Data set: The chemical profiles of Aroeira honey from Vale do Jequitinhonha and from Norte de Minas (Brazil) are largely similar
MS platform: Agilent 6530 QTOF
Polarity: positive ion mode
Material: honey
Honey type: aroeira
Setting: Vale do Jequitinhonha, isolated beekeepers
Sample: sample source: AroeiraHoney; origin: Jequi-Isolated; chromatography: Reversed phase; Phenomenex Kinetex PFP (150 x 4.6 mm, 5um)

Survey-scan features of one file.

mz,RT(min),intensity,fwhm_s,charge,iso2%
227.043,2.79,1.0e3,9,-,-
114.948,2.80,3.4e3,19,-,-
581.095,2.80,2.2e3,10,-,-
273.029,2.80,1.4e3,11,-,-
180.978,2.80,1.1e3,5,-,-
601.088,2.80,9.4e2,3,-,-
112.050,2.81,3.4e3,5,-,-
296.077,2.81,3.2e3,4,2,-
122.096,2.81,2.2e3,3,-,-
273.069,2.81,2.0e3,4,-,-
292.138,2.81,2.0e3,14,-,-
173.029,2.81,2.0e3,12,-,-
175.019,2.81,1.1e3,12,-,-
189.009,2.81,3.2e3,9,-,-
185.041,2.81,2.9e3,4,-,-
152.985,2.81,2.6e3,21,-,-
170.034,2.81,1.5e3,15,-,-
417.047,2.81,1.4e3,7,-,-
377.105,2.81,1.3e3,8,-,-
234.142,2.81,1.2e3,8,-,-
530.163,2.81,1.1e3,7,-,-
128.952,2.81,1.1e3,5,-,-
445.116,2.81,1.0e3,8,-,-
204.981,2.81,9.0e2,4,-,-
185.038,2.82,2.8e3,13,-,-
125.020,2.82,2.7e3,8,-,-
422.165,2.82,2.1e3,10,-,-
309.050,2.82,1.8e3,9,-,-
427.074,2.82,1.5e3,15,-,-
325.023,2.82,1.3e3,10,-,-
397.092,2.82,1.2e3,8,-,-
133.050,2.82,1.2e3,11,-,-
511.164,2.82,1.1e3,5,-,-
101.023,2.82,1.0e3,11,-,-
254.994,2.82,9.2e2,7,-,-
119.088,2.82,9.0e2,3,-,-
206.045,2.83,3.1e3,5,-,-
215.049,2.83,3.1e3,7,-,-
216.121,2.83,2.1e3,6,-,-
291.041,2.83,1.7e3,12,-,-
128.986,2.83,1.6e3,8,-,-
435.015,2.83,1.4e3,4,-,-
577.151,2.83,1.3e3,6,-,-
243.107,2.83,1.1e3,3,-,-
152.025,2.83,1.0e3,5,-,-
182.537,2.83,9.0e2,9,-,-
110.048,2.84,2.6e3,10,-,-
437.057,2.84,1.8e3,21,-,-
465.067,2.84,1.7e3,6,-,-
249.038,2.84,1.7e3,4,-,-
287.072,2.84,1.4e3,3,-,-
190.106,2.84,1.2e3,8,-,-
211.019,2.84,1.2e3,15,-,-
207.030,2.84,1.1e3,8,-,-
411.094,2.84,1.0e3,7,-,-
219.048,2.84,1.0e3,7,-,-
336.098,2.84,9.4e2,7,-,-
136.992,2.84,8.8e2,7,-,-
125.071,2.85,3.4e3,10,-,-
302.085,2.85,1.7e3,7,-,-
264.998,2.85,1.6e3,2,-,-
337.159,2.85,1.2e3,8,-,-
241.028,2.85,1.2e3,22,-,-
399.084,2.85,1.1e3,4,-,-
319.100,2.86,2.7e3,13,-,-
305.082,2.86,2.6e3,6,-,-
277.087,2.86,1.3e3,8,-,-
234.149,2.86,1.1e3,4,-,-
243.016,2.86,9.2e2,15,-,-
497.057,2.86,2.4e3,17,-,-
249.041,2.86,1.6e3,9,-,-
525.143,2.86,1.3e3,5,-,-
212.924,2.86,1.1e3,7,-,-
114.061,2.86,1.1e3,7,-,-
382.149,2.86,9.8e2,4,-,-
129.012,2.86,9.0e2,4,-,-
200.547,2.86,8.8e2,6,-,-
204.056,2.87,3.5e3,29,-,-
508.163,2.87,2.5e3,16,-,-
390.137,2.87,1.7e3,7,-,-
199.020,2.87,1.3e3,11,-,-
289.000,2.87,1.3e3,4,-,-
171.023,2.87,1.3e3,8,-,-
280.095,2.87,1.2e3,3,-,-
301.016,2.87,1.0e3,5,-,-
460.157,2.87,1.0e3,7,-,-
498.151,2.88,3.5e3,10,-,-
272.965,2.88,1.8e3,18,-,-
140.963,2.88,1.5e3,13,-,-
271.084,2.88,1.0e3,4,-,-
120.055,2.89,2.8e3,8,-,-
597.109,2.89,2.3e3,16,-,-
353.094,2.89,1.6e3,5,-,-
541.174,2.89,1.6e3,15,-,-
112.052,2.89,1.6e3,4,-,-
252.954,2.89,1.5e3,6,-,-
236.150,2.89,1.3e3,6,-,-
160.098,2.89,1.1e3,5,-,-
239.018,2.89,1.1e3,6,-,-
284.994,2.89,1.1e3,9,-,-
176.967,2.89,1.1e3,16,-,-
137.018,2.89,1.0e3,4,-,-
401.081,2.89,9.8e2,5,-,-
108.045,2.90,3.4e3,10,-,-
124.040,2.90,2.6e3,9,-,-
451.031,2.90,2.2e3,21,-,-
130.992,2.90,2.1e3,25,-,-
140.986,2.90,1.7e3,43,-,-
252.957,2.90,1.6e3,27,-,-
112.956,2.90,1.4e3,24,-,-
479.046,2.90,1.3e3,15,-,-
271.043,2.90,1.3e3,8,-,-
417.049,2.90,1.2e3,6,-,-
250.088,2.90,1.1e3,18,-,-
280.993,2.90,9.0e2,2,-,-
212.056,2.91,1.9e3,4,-,-
437.126,2.91,1.8e3,7,-,-
337.024,2.91,1.2e3,4,-,-
161.024,2.91,1.0e3,5,-,-
279.041,2.91,2.0e3,16,-,-
205.062,2.91,1.7e3,6,-,-
332.966,2.91,1.5e3,26,-,-
101.007,2.91,1.4e3,10,-,-
205.032,2.91,1.2e3,7,-,-
313.101,2.91,9.8e2,3,-,-
198.968,2.92,2.1e3,12,-,-
142.086,2.92,1.3e3,9,-,-
173.034,2.92,9.3e2,6,-,-
172.095,2.92,9.1e2,4,-,-
265.023,2.93,3.3e3,13,-,-
415.077,2.93,1.7e3,9,-,-
142.994,2.93,1.2e3,22,-,-
333.077,2.93,1.2e3,7,-,-
143.082,2.93,1.1e3,12,-,-
436.060,2.93,8.8e2,14,-,-
280.137,2.94,2.2e3,8,-,-
126.055,2.94,2.0e3,10,-,-
244.118,2.94,1.8e3,4,-,-
192.042,2.94,1.1e3,2,-,-
273.029,2.94,9.8e2,4,-,-
232.132,2.95,3.0e3,5,-,-
122.097,2.95,2.7e3,3,-,-
329.173,2.95,2.6e3,3,-,-
121.029,2.95,2.5e3,18,-,-
409.131,2.95,1.6e3,11,-,-
329.084,2.95,1.2e3,11,-,-
104.009,2.95,1.2e3,10,-,-
180.065,2.95,1.2e3,4,-,-
183.027,2.95,1.0e3,7,-,-
179.070,2.95,9.6e2,13,-,-
129.056,2.95,9.0e2,9,-,-
167.030,2.96,1.7e3,8,-,-
315.157,2.96,1.6e3,4,-,-
109.944,2.96,1.3e3,3,-,-
263.062,2.96,1.3e3,10,-,-
122.964,2.96,1.1e3,4,-,-
114.066,2.96,1.0e3,4,-,-
160.094,2.96,1.0e3,3,-,-
377.109,2.96,9.4e2,6,-,-
219.018,2.97,2.5e3,25,-,-
316.995,2.97,2.5e3,34,-,-
159.024,2.97,1.7e3,14,-,-
259.083,2.97,1.3e3,13,-,-
407.112,2.97,1.3e3,7,-,-
231.018,2.97,1.3e3,8,-,-
215.013,2.97,1.2e3,10,-,-
109.101,2.97,1.1e3,7,-,-
415.069,2.97,1.1e3,7,-,-
279.038,2.97,1.3e3,9,-,-
289.051,2.97,1.2e3,5,-,-
234.145,2.97,1.1e3,4,-,-
127.072,2.97,9.9e2,34,-,-
382.149,2.97,9.5e2,11,-,-
280.997,2.97,9.4e2,14,-,-
185.041,2.98,3.2e3,8,-,-
348.099,2.98,1.7e3,18,-,-
129.006,2.98,1.2e3,5,-,-
112.992,2.98,1.0e3,5,-,-
289.001,2.98,9.7e2,5,-,-
337.109,2.98,9.6e2,8,-,-
273.109,2.98,9.4e2,4,-,-
305.084,2.99,2.2e3,8,-,-
247.078,2.99,2.2e3,4,-,-
126.091,2.99,2.0e3,10,-,-
244.942,3.00,2.0e3,22,-,-
322.151,3.00,1.3e3,9,-,-
351.071,3.00,1.2e3,6,-,-
508.166,3.00,1.0e3,6,-,-
182.963,3.00,1.0e3,7,-,-
158.117,3.00,9.1e2,8,-,-
205.065,3.01,1.4e3,11,-,-
264.995,3.01,1.1e3,4,-,-
212.927,3.01,1.1e3,7,-,-
622.254,3.01,1.1e3,3,-,-
599.113,3.02,1.0e3,5,-,-
136.990,3.02,9.7e2,7,-,-
317.085,3.02,3.6e3,7,-,-
459.123,3.02,1.9e3,8,-,-
427.075,3.02,1.4e3,15,-,-
239.014,3.02,1.0e3,5,-,-
